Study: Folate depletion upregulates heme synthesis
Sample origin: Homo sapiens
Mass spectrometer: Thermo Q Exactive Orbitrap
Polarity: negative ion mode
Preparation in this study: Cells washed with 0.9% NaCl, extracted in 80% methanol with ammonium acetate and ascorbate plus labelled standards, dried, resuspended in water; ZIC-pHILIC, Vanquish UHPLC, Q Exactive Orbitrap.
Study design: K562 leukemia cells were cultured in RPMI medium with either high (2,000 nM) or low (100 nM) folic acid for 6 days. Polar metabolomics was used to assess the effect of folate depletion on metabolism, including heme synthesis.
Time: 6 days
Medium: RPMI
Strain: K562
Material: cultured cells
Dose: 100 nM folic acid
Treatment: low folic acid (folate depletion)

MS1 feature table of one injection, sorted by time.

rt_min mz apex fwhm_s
7.83 264.054 4.0e5 11
7.83 808.122 2.3e5 15
7.83 400.089 2.2e5 17
7.83 203.039 2.0e5 28
7.83 151.996 1.9e5 26
7.83 226.035 1.7e5 24
7.83 220.065 1.3e5 17
7.83 186.004 1.3e5 26
7.83 158.046 1.1e5 17
7.83 185.020 1.1e5 17
7.83 204.051 1.0e5 17
7.83 257.066 1.0e5 15
7.83 316.048 9.9e4 15
7.83 210.041 9.1e4 22
7.83 124.004 8.8e4 26
7.83 185.057 8.0e4 20
7.85 278.062 1.3e5 9
7.85 377.053 9.8e4 15
7.85 262.056 9.1e4 13
7.85 616.087 7.9e4 22
7.87 293.068 4.9e5 12
7.87 403.061 3.4e5 21
7.87 300.045 1.7e5 12
7.87 216.051 1.6e5 26
7.87 169.025 1.5e5 20
7.87 335.088 1.1e5 14
7.87 103.999 9.5e4 26
7.87 343.032 8.5e4 28
7.87 292.073 8.4e4 10
7.87 331.078 8.0e4 22
7.87 230.067 7.5e4 16
7.87 305.000 7.5e4 15
7.89 314.052 2.2e5 15
7.91 330.047 3.6e5 25
7.91 334.058 2.3e5 11
7.91 299.041 2.3e5 17
7.91 418.063 1.9e5 13
7.91 289.056 1.2e5 24
7.91 139.015 1.1e5 20
7.91 298.020 7.6e4 15
7.92 301.020 2.2e5 18
7.92 310.033 7.7e4 11
7.94 259.093 7.3e5 12
7.94 285.073 7.0e5 14
7.94 400.052 3.3e5 15
7.94 322.083 2.5e5 13
7.94 223.057 2.2e5 13
7.94 154.015 1.2e5 24
7.94 313.068 1.1e5 15
7.94 367.048 1.0e5 15
7.94 214.036 8.8e4 28
7.96 243.062 2.6e5 15
7.98 117.019 4.4e5 13
7.98 157.014 4.0e5 11
7.98 283.012 2.2e5 24
7.98 172.958 1.2e5 33
7.98 171.041 9.1e4 26
7.98 299.052 8.6e4 14
8.01 239.003 5.6e5 17
8.01 278.088 5.3e5 17
8.01 132.030 3.4e5 11
8.01 238.007 1.9e5 12
8.01 188.056 1.3e5 15
8.01 218.030 1.2e5 20
8.01 171.030 1.2e5 20
8.01 308.079 1.1e5 11
8.01 360.057 1.0e5 16
8.01 316.981 9.2e4 15
8.01 302.051 8.6e4 21
8.03 346.058 1.2e5 15
8.05 232.046 5.4e5 11
8.05 246.062 4.6e5 10
8.05 362.073 3.0e5 11
8.05 156.030 2.5e5 13
8.05 165.019 2.0e5 39
8.05 200.020 1.8e5 22
8.05 140.035 1.5e5 11
8.05 250.056 1.2e5 9
8.05 161.026 1.2e5 11
8.05 241.035 1.1e5 26
8.05 329.051 1.1e5 13
8.05 160.025 9.8e4 22
8.05 205.160 8.6e4 30
8.05 380.101 7.3e4 9
8.07 345.074 6.0e5 7
8.07 351.076 3.5e5 17
8.07 263.040 2.7e5 34
8.07 337.089 1.6e5 10
8.07 323.134 1.4e5 11
8.07 344.078 1.2e5 7
8.07 261.061 1.1e5 13
8.07 243.014 7.6e4 9
8.09 260.041 7.2e5 12
8.09 139.004 5.6e5 11
8.09 153.019 5.4e5 11
8.09 170.052 2.8e5 11
8.09 236.077 2.5e5 8
8.09 253.035 2.4e5 24
8.09 109.041 2.4e5 11
8.09 90.971 2.1e5 80
8.09 258.025 2.1e5 10
8.09 170.046 1.6e5 9
8.09 359.071 1.6e5 9
8.09 231.014 1.4e5 15
8.09 141.031 1.3e5 9
8.09 228.015 1.2e5 8
8.12 494.095 1.8e5 21
8.12 312.035 1.1e5 18
8.12 282.025 1.0e5 18
8.12 286.056 9.4e4 18
8.12 279.091 7.9e4 13
8.16 319.031 4.8e5 16
8.16 362.036 3.2e5 24
8.16 273.025 1.9e5 23
8.16 335.042 1.4e5 12
8.16 508.092 1.4e5 10
8.16 278.999 1.3e5 6
8.16 315.036 1.3e5 6
8.16 331.030 1.3e5 4
8.16 359.045 1.2e5 13
8.16 343.126 1.2e5 15
8.16 246.046 1.2e5 13
8.16 288.035 1.0e5 9
8.18 308.067 2.1e5 10
8.19 172.025 5.5e5 6
8.19 244.009 5.0e5 12
8.19 279.028 3.8e5 6
8.19 295.025 2.9e5 4
8.19 326.051 2.8e5 8
8.19 279.082 2.7e5 9
8.19 279.174 2.4e5 6
8.19 293.036 2.4e5 8
8.19 323.060 2.0e5 11
8.19 452.072 1.8e5 6
8.19 423.076 1.6e5 11
8.21 327.035 3.2e5 9
8.21 385.041 1.5e5 9
8.21 278.044 1.3e5 17
8.23 135.010 7.1e5 9
8.23 358.042 5.2e5 17
8.23 101.005 4.3e5 17
8.23 309.014 3.3e5 16
8.23 348.057 3.0e5 9
8.23 271.046 2.9e5 6
8.25 279.078 1.3e5 9
8.25 279.104 1.1e5 14
8.26 295.025 6.5e5 5
8.26 76.012 5.5e5 11
8.26 279.073 5.3e5 11
8.26 471.042 4.7e5 6
8.26 269.030 4.1e5 15
8.26 279.180 3.9e5 9
8.28 297.009 5.3e5 9
8.28 453.031 1.6e5 9
8.28 278.069 1.5e5 17
8.28 603.070 8.6e4 21
8.28 289.020 7.4e4 13
8.30 245.030 6.1e5 13
8.30 278.928 3.0e5 32
8.34 297.017 4.6e5 13
8.34 72.993 4.0e5 6
8.34 335.038 2.4e5 4
8.34 346.117 1.9e5 15
8.35 609.087 9.7e4 21
8.37 270.025 4.1e5 5
8.37 295.025 2.6e5 9
8.37 437.071 1.9e5 6
8.37 329.013 1.6e5 6
8.37 342.047 1.4e5 6
8.41 194.985 4.2e5 9
8.41 118.014 1.5e5 13
8.41 587.092 1.3e5 19
8.41 360.057 1.2e5 6
8.41 508.092 1.1e5 7
8.41 325.184 9.2e4 19
8.44 316.067 5.2e5 14
8.44 238.072 3.1e5 9
8.44 279.019 1.5e5 6
8.44 349.039 1.3e5 6
8.44 299.061 1.2e5 6
8.44 317.051 1.2e5 9
8.48 192.051 2.7e5 11
8.48 236.077 2.1e5 10
8.48 279.105 1.5e5 11
8.48 375.114 1.3e5 16
8.48 279.009 7.5e4 9
8.50 318.047 4.4e5 25
8.51 88.004 7.9e5 11
8.51 290.088 7.7e5 6
8.51 232.046 6.9e5 6
8.51 238.007 5.9e5 6
8.51 217.035 5.5e5 13
8.51 260.041 5.1e5 6
8.51 217.083 4.9e5 9
8.51 263.040 4.4e5 9
8.51 193.035 4.1e5 11
8.51 229.035 3.9e5 4
8.51 242.030 3.8e5 7
8.51 285.025 3.5e5 11
8.51 127.003 3.2e5 15
8.51 194.996 3.2e5 9
8.51 365.072 3.2e5 9
8.51 230.030 3.0e5 12
8.51 430.140 2.9e5 9
8.51 160.025 2.8e5 11
8.51 326.065 2.7e5 8
8.51 126.019 2.7e5 15
8.51 185.009 2.7e5 13
8.51 210.041 2.6e5 6
8.51 396.078 2.5e5 8
8.51 241.035 2.5e5 13
8.51 228.051 2.4e5 14
8.51 270.797 2.2e5 6
8.51 186.041 2.1e5 15
8.51 116.035 2.0e5 15
8.51 262.038 2.0e5 15
8.51 487.113 2.0e5 42
8.51 383.027 1.9e5 9
8.51 229.046 1.9e5 8
8.51 272.041 1.8e5 6
8.51 321.082 1.7e5 10
8.51 135.063 1.7e5 9
8.51 246.057 1.7e5 6
8.51 277.057 1.6e5 7
8.51 316.981 1.6e5 9
8.51 288.036 1.5e5 9
8.51 308.067 1.5e5 14
8.51 284.040 1.5e5 13
8.51 285.073 1.4e5 6
8.51 235.046 1.4e5 6
8.51 310.068 1.2e5 11
8.51 289.056 1.2e5 12
8.51 238.036 1.1e5 6
8.51 279.086 1.1e5 13
8.51 234.025 1.1e5 6
8.51 258.025 1.1e5 9
8.51 243.057 1.0e5 4
8.51 431.104 1.0e5 4
8.51 240.003 1.0e5 6
8.51 270.062 1.0e5 11
8.51 375.093 1.0e5 11
8.51 317.071 9.8e4 4
8.51 279.005 9.2e4 6
8.51 231.062 8.6e4 6
8.51 241.000 8.5e4 4
8.51 268.046 7.8e4 9
8.53 426.125 1.5e5 9
8.55 298.057 6.2e5 14
8.55 275.053 5.7e5 8
8.55 211.025 5.6e5 28
8.55 187.025 5.2e5 21
8.55 201.040 5.2e5 13
8.55 135.073 4.5e5 9
8.55 357.030 4.2e5 11
8.55 130.015 4.0e5 19
8.55 161.026 3.9e5 13
8.55 157.014 3.5e5 13
8.55 278.041 3.3e5 9
8.55 170.833 3.3e5 9
8.55 279.078 3.0e5 9
8.55 101.005 3.0e5 9
8.55 241.060 2.8e5 7
8.55 268.800 2.5e5 4
8.55 168.836 2.2e5 9
8.55 243.014 2.1e5 15
8.55 174.041 1.9e5 11
8.55 169.025 1.9e5 11
8.55 234.061 1.7e5 9
8.55 299.041 1.7e5 16
8.55 237.124 1.7e5 5
8.55 111.009 1.4e5 15
8.55 239.077 1.3e5 12
8.55 327.056 1.3e5 11
8.55 328.061 1.3e5 4
8.55 243.062 1.2e5 6
8.55 468.050 1.2e5 13
8.55 426.067 1.2e5 11
8.55 287.051 1.0e5 9
8.55 279.091 1.0e5 6
8.55 303.035 8.5e4 13
8.55 277.933 8.0e4 6
8.57 369.013 2.1e5 11
8.57 391.032 1.9e5 9
8.57 423.076 1.4e5 12
8.57 239.019 1.0e5 9
8.59 379.069 6.2e5 5
8.59 315.093 3.0e5 18
8.59 248.046 2.8e5 10
8.59 253.035 2.3e5 9
8.59 300.035 2.0e5 14
8.59 542.099 1.7e5 16
8.59 467.102 1.6e5 5
8.59 378.072 1.6e5 6
8.59 213.040 1.6e5 24
8.59 346.059 1.6e5 6
8.59 224.028 1.5e5 15
8.59 287.039 1.5e5 7
8.59 337.058 1.4e5 11
8.59 259.046 1.4e5 11
8.59 331.031 1.1e5 10
8.59 103.003 9.5e4 15
8.59 281.249 8.5e4 6
8.59 299.052 8.5e4 14
8.59 323.053 8.4e4 6
8.59 390.036 8.0e4 4
8.59 493.099 8.0e4 11
8.60 467.046 5.8e5 13
8.62 243.051 3.1e5 16
8.62 135.039 2.8e5 9
8.62 197.808 2.5e5 21
8.62 195.811 2.4e5 9
8.62 138.019 2.2e5 32
8.62 240.014 2.1e5 21
8.62 220.046 1.9e5 13
8.62 154.015 1.8e5 26
8.62 135.041 1.6e5 15
8.62 257.066 1.5e5 5
8.62 374.037 1.4e5 17
8.62 199.805 1.3e5 9
8.62 323.061 1.2e5 29
8.62 256.009 9.1e4 9
8.66 308.099 6.7e5 12
8.66 218.067 2.7e5 17
8.66 255.014 1.6e5 15
8.66 183.030 1.6e5 19
8.66 182.009 1.1e5 11
8.66 132.868 1.1e5 9
8.66 227.201 8.0e4 10
8.68 378.097 2.3e5 12
8.68 364.118 7.3e4 9
8.69 76.970 3.4e5 337
8.69 326.051 2.2e5 15
8.69 115.076 2.0e5 47
8.69 131.035 1.8e5 41
8.69 219.070 1.5e5 11
8.69 334.991 1.3e5 12
8.69 408.032 1.2e5 11
8.69 114.056 1.1e5 41
8.69 228.015 1.1e5 16
8.69 475.075 1.0e5 11
8.69 270.037 9.3e4 7
8.69 268.029 8.2e4 17
8.71 293.049 6.5e5 14
8.71 439.148 4.8e5 11
8.73 261.061 2.7e5 13
8.73 156.030 1.9e5 22
8.73 124.988 1.6e5 49
8.73 115.040 1.2e5 37
8.73 231.051 1.0e5 18
8.73 139.004 8.3e4 17
8.73 283.264 8.2e4 24
8.73 261.077 8.0e4 9
8.73 74.025 7.8e4 9
8.73 664.119 7.5e4 14
8.73 312.082 7.4e4 6
8.76 267.025 7.4e5 14
8.76 292.072 7.1e5 10
8.76 196.025 5.3e5 13
8.76 262.074 4.3e5 9
8.76 357.049 3.6e5 16
8.76 223.046 3.5e5 22
8.76 370.042 3.4e5 16
8.76 294.069 1.9e5 10
8.76 367.048 1.7e5 17
8.76 468.103 1.2e5 10
8.76 365.090 1.1e5 9
8.76 352.078 1.0e5 25
8.76 171.102 8.9e4 15
8.76 487.072 8.9e4 19
8.76 188.056 8.8e4 30
8.76 170.994 7.9e4 24
8.76 271.057 7.4e4 20
8.76 435.027 7.4e4 6
8.76 562.082 7.2e4 5
8.78 392.133 3.1e5 12
8.80 382.550 3.2e5 16
8.80 166.054 2.2e5 64
8.80 227.020 2.0e5 12
8.80 391.064 1.9e5 13
8.80 207.051 1.7e5 17
8.80 141.019 1.5e5 9
8.80 214.036 1.3e5 30
8.80 233.154 1.1e5 11
8.82 516.120 1.1e5 10
8.84 101.024 6.8e5 32
8.84 348.057 4.0e5 29
8.84 319.031 3.0e5 15
8.84 258.062 2.9e5 13
8.84 302.051 2.8e5 24
8.84 294.083 2.2e5 13
8.84 766.112 2.2e5 13
8.84 328.116 2.0e5 11
8.84 244.046 2.0e5 14
8.84 380.088 1.9e5 13
8.84 289.020 1.3e5 22
8.84 367.069 1.0e5 9
8.84 152.996 9.6e4 11
8.84 330.046 9.3e4 23
8.84 304.048 8.4e4 17
8.84 165.046 8.0e4 9
